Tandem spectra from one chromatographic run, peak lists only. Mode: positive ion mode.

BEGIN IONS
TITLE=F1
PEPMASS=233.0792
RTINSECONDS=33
84.080 38
84.959 32
98.974 29
102.970 34
105.035 100
109.067 31
114.061 34
119.000 52
121.064 30
123.079 35
129.025 42
133.015 57
134.999 34
143.001 95
146.997 35
147.024 51
155.003 44
159.033 47
161.015 92
174.989 32
175.062 36
179.024 59
181.040 44
189.011 31
191.022 55
197.013 48
198.930 38
205.040 48
207.017 55
207.059 33
215.023 84
215.089 56
216.940 83
219.053 29
230.934 30
231.083 34
END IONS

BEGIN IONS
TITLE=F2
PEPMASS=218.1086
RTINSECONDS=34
77.038 16
95.049 24
98.990 10
105.033 61
110.976 11
111.039 10
112.992 23
133.017 14
138.963 15
149.013 14
156.140 56
156.972 15
160.989 12
165.005 11
167.023 13
173.051 10
174.000 12
174.986 15
175.028 11
179.000 32
189.006 14
197.013 47
198.015 12
198.997 32
200.991 11
203.061 13
215.024 100
216.025 12
218.107 32
END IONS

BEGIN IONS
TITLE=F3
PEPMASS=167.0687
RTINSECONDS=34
77.038 7
79.055 9
84.960 100
93.070 5
102.970 23
103.054 43
104.059 6
105.034 8
120.081 42
121.085 8
124.076 14
137.042 5
138.991 5
148.112 5
156.975 5
END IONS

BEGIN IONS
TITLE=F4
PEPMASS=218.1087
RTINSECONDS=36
56.968 18
81.071 12
98.976 23
105.035 69
106.038 12
112.992 24
131.003 32
132.087 11
133.017 26
149.015 23
151.028 13
155.988 13
156.140 30
160.993 15
167.027 16
174.985 21
175.025 14
175.999 13
179.000 31
191.057 20
197.011 68
198.997 24
199.997 12
200.997 11
203.057 12
207.055 22
215.023 100
218.110 81
END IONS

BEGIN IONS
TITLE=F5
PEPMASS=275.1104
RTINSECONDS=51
116.986 2
129.024 3
141.024 3
147.033 2
159.030 3
161.048 4
171.033 5
174.988 4
176.936 3
177.041 3
183.062 3
187.030 6
189.044 10
193.039 2
197.012 4
198.931 9
199.064 4
203.027 4
205.038 9
207.056 14
209.031 3
213.048 5
215.024 5
216.941 18
217.072 4
217.108 3
221.032 3
231.054 8
234.952 100
235.951 10
247.058 4
252.963 27
253.960 3
258.961 3
259.113 6
275.111 21
END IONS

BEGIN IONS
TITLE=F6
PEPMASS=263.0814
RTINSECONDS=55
95.051 1
98.986 2
102.971 1
105.033 1
116.994 2
118.048 3
125.094 2
127.052 2
137.059 2
143.038 2
143.108 2
144.993 3
145.018 2
151.071 1
153.019 1
155.038 1
163.004 1
163.031 1
171.086 8
173.048 1
180.092 2
181.052 2
181.092 1
187.029 2
191.061 2
199.067 4
205.037 1
205.080 1
217.076 10
218.077 2
221.072 2
234.952 4
235.085 1
244.941 1
252.965 1
261.132 100
END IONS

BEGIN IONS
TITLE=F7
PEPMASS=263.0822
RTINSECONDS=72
84.960 18
98.988 14
102.970 5
105.034 9
135.004 7
144.994 23
163.002 16
163.027 8
171.032 6
173.049 8
175.028 5
181.014 13
181.040 7
185.050 5
197.050 6
199.062 5
200.946 6
200.994 6
203.061 9
215.025 8
216.942 6
217.076 5
218.958 8
221.068 6
233.069 8
234.951 34
235.949 8
244.935 15
252.965 8
261.132 100
END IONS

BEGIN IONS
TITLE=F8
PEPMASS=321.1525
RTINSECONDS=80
98.975 13
134.996 5
144.081 5
191.035 5
197.011 10
203.060 9
207.058 6
215.024 11
215.060 6
223.051 6
230.933 7
233.071 11
248.940 6
254.944 5
261.068 7
261.115 5
266.947 5
303.141 100
304.148 18
319.135 16
319.188 5
321.154 41
END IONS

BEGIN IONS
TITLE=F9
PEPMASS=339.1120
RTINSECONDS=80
84.959 4
105.035 13
139.038 6
163.077 12
165.056 5
174.986 5
181.050 4
181.086 9
183.102 13
198.996 7
209.079 4
215.024 6
217.011 5
217.040 4
233.970 6
258.964 24
260.963 4
270.924 4
276.973 6
290.902 5
303.050 5
308.910 6
313.927 4
337.105 100
337.198 4
339.115 9
END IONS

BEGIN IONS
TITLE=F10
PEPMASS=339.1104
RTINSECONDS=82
105.035 14
139.041 12
163.077 9
181.082 6
215.023 4
217.003 5
219.060 5
229.043 4
245.073 4
258.962 19
259.963 4
279.050 6
294.918 5
296.918 4
303.050 5
308.913 6
337.106 100
END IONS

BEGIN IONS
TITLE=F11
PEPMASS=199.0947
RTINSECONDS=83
95.050 6
97.066 9
105.042 7
105.070 5
106.993 13
111.038 5
111.082 5
116.976 6
120.955 5
125.001 9
138.966 21
140.964 7
150.956 7
151.042 5
152.953 6
156.975 48
158.971 17
169.019 5
170.964 8
174.985 100
175.975 6
176.983 66
177.983 5
192.984 9
194.992 35
197.014 8
END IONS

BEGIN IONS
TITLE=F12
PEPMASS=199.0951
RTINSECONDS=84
97.010 3
97.064 5
105.033 7
106.993 7
116.975 5
125.003 11
137.057 4
138.964 11
140.963 7
145.015 4
147.032 5
152.954 4
156.972 23
158.972 11
174.004 4
174.984 100
175.975 5
176.981 47
183.034 4
192.989 6
193.040 4
194.992 20
END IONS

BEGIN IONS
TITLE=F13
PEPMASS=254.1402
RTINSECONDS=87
84.960 6
88.074 3
98.976 3
105.034 27
106.037 5
107.048 2
123.046 6
132.101 16
139.042 12
149.061 39
150.062 4
153.075 2
155.002 3
156.977 3
158.929 4
160.994 2
167.121 3
174.985 7
191.021 4
197.014 4
198.930 8
199.054 2
199.931 3
203.941 2
207.058 3
215.023 6
216.943 11
217.945 3
219.020 2
219.056 3
227.021 4
230.923 2
234.952 100
235.954 11
236.951 6
237.162 2
END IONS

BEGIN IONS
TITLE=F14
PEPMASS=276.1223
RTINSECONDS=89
84.081 2
84.959 2
105.033 2
132.102 12
135.007 3
139.037 3
147.029 2
152.952 2
158.928 2
179.001 3
189.046 3
191.021 2
191.059 2
191.084 2
194.951 3
197.015 2
198.930 9
201.046 2
207.061 3
215.028 3
215.060 3
216.942 14
229.064 2
230.929 2
233.070 2
233.966 2
234.952 100
235.953 8
236.952 9
239.057 2
250.937 3
252.963 32
253.961 2
254.959 2
257.071 2
276.124 5
END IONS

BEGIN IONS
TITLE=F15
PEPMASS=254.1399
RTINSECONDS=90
84.959 3
98.982 7
105.034 20
106.038 3
114.094 4
132.102 12
139.040 7
140.044 3
149.061 34
151.034 2
173.013 3
174.025 3
174.984 7
176.938 3
177.038 2
183.034 4
194.949 3
197.013 4
198.931 8
207.050 2
215.023 3
216.942 18
218.936 3
221.052 3
227.021 6
234.952 100
235.952 12
236.954 5
237.164 3
248.946 3
END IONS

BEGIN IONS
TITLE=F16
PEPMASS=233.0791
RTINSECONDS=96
84.079 26
84.959 67
105.036 45
116.986 26
128.987 24
171.029 25
174.987 20
177.047 21
179.002 31
189.046 46
197.014 30
198.931 48
207.057 25
212.968 20
215.021 51
216.941 100
END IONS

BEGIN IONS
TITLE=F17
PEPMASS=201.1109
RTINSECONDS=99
71.049 6
84.959 12
106.991 12
111.007 5
116.976 5
120.955 9
125.003 12
132.971 6
138.965 7
140.960 12
141.094 5
152.954 10
153.024 10
156.974 18
158.969 24
162.052 5
174.985 53
176.981 100
177.978 7
178.980 6
179.060 5
184.973 12
194.916 5
194.993 39
198.999 6
END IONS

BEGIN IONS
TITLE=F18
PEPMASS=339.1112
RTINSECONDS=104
105.034 13
163.076 8
181.049 6
183.096 5
217.015 4
217.041 5
235.054 6
237.066 4
258.963 13
261.026 7
267.058 4
270.922 4
276.977 4
303.050 4
308.909 7
337.106 100
339.110 7
END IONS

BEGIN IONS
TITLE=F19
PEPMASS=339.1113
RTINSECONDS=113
105.033 9
163.076 8
197.016 4
198.997 5
199.031 7
217.040 9
219.055 5
223.096 4
235.051 7
243.074 4
258.966 15
261.027 4
277.032 7
279.049 4
295.918 5
305.031 4
308.905 6
323.046 4
337.106 100
339.113 6
END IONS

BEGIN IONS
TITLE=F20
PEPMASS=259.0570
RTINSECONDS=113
107.049 6
141.056 5
143.000 5
145.019 7
153.023 6
171.032 8
179.002 6
181.017 9
181.053 6
189.045 10
191.060 5
197.011 8
198.925 7
198.998 6
199.029 35
200.991 7
207.054 5
212.922 11
213.045 6
215.024 9
215.060 7
216.941 24
217.039 64
218.043 8
218.940 5
230.933 13
234.952 100
235.050 39
235.951 24
236.950 10
241.034 7
248.942 11
249.941 5
252.959 30
253.960 9
254.960 16
END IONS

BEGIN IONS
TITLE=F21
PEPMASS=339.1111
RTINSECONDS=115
105.034 10
163.073 9
181.050 3
185.083 3
198.997 4
199.023 5
217.039 7
235.050 3
237.040 4
258.964 16
261.025 4
277.041 5
289.786 3
295.921 4
305.033 4
308.910 4
337.057 3
337.106 100
339.108 8
END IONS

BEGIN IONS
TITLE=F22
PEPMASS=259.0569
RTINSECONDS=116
84.960 4
98.975 5
105.034 5
116.987 4
137.061 4
147.035 4
149.019 4
160.989 4
173.048 11
174.986 4
178.998 4
181.019 7
181.050 5
191.059 4
197.010 4
198.930 8
199.028 21
200.992 4
212.919 4
215.021 6
215.061 8
216.941 13
217.039 43
217.943 4
230.932 8
232.928 4
234.952 100
235.048 22
235.951 15
236.952 7
239.060 4
241.041 4
248.944 8
252.958 25
253.960 6
257.133 4
END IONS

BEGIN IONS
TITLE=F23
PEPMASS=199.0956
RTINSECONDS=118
91.055 6
97.010 7
105.036 8
106.992 16
107.046 6
125.002 9
138.963 12
140.959 13
151.040 10
156.975 37
158.972 36
165.043 6
169.021 5
170.964 9
171.030 8
173.045 9
174.005 7
174.982 100
175.976 9
176.981 58
177.980 8
189.047 9
191.061 6
192.989 8
194.991 31
197.011 7
END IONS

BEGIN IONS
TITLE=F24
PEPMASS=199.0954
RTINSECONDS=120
84.961 16
105.043 7
106.990 10
107.086 5
125.002 10
138.963 15
140.964 8
145.021 6
151.040 6
155.000 5
155.039 5
156.974 27
157.974 10
158.972 17
168.969 13
173.050 6
174.000 8
174.984 100
175.975 8
175.988 11
176.981 46
178.999 5
187.030 6
191.022 5
194.993 17
197.014 7
END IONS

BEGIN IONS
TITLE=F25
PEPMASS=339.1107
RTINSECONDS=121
105.034 9
163.077 8
174.986 5
181.052 4
183.102 3
185.047 6
185.083 3
197.013 4
198.995 4
199.028 3
203.059 5
215.024 5
217.007 6
217.039 6
233.969 5
235.050 4
258.965 20
259.052 3
260.963 5
269.921 4
276.977 6
290.893 5
337.036 4
337.107 100
END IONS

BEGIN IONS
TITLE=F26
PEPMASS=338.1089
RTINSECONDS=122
137.062 16
163.077 13
179.002 13
185.050 24
185.085 18
198.996 20
203.060 13
215.014 22
217.042 30
258.964 47
276.907 31
290.896 17
294.919 57
296.917 14
308.900 17
312.932 42
314.933 14
317.932 13
338.110 100
END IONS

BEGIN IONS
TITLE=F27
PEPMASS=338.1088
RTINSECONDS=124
105.035 21
185.082 28
193.135 18
197.010 19
198.996 38
203.060 14
215.021 26
217.036 14
221.066 14
258.964 48
259.963 15
267.052 16
294.921 50
299.908 22
312.929 68
338.108 100
END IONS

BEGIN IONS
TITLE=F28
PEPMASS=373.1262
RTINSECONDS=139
105.033 10
106.038 5
149.060 100
150.065 6
151.040 9
181.050 6
185.086 6
193.135 6
201.041 12
217.076 6
219.054 17
226.050 7
233.068 6
235.090 9
250.945 7
261.066 5
329.892 6
354.887 20
356.885 6
371.173 6
END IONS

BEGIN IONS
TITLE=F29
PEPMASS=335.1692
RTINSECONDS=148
105.032 12
149.060 15
150.063 16
157.016 7
181.049 20
203.052 6
214.915 9
216.024 6
219.056 7
232.925 13
240.955 8
250.940 10
258.966 25
263.081 9
267.067 8
276.907 9
290.900 11
294.922 24
303.142 100
308.912 6
312.933 19
314.929 8
318.209 7
333.182 7
335.174 30
END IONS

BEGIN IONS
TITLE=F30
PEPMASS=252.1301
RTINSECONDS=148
84.959 8
107.058 9
108.068 18
116.107 5
147.048 6
163.031 5
163.071 5
174.985 6
175.992 5
182.997 5
187.038 5
191.024 5
191.155 49
198.931 15
201.009 11
201.042 7
215.056 6
216.947 18
219.017 7
219.055 6
219.151 82
220.155 7
223.032 6
227.061 5
229.073 6
231.054 6
234.153 7
234.953 100
235.952 25
237.029 9
237.160 55
252.130 20
END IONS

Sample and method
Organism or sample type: Homo sapiens
Instrument: impact
Study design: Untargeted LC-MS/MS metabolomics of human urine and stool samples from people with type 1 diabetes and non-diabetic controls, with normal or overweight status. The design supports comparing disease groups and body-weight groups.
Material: Urine
Method: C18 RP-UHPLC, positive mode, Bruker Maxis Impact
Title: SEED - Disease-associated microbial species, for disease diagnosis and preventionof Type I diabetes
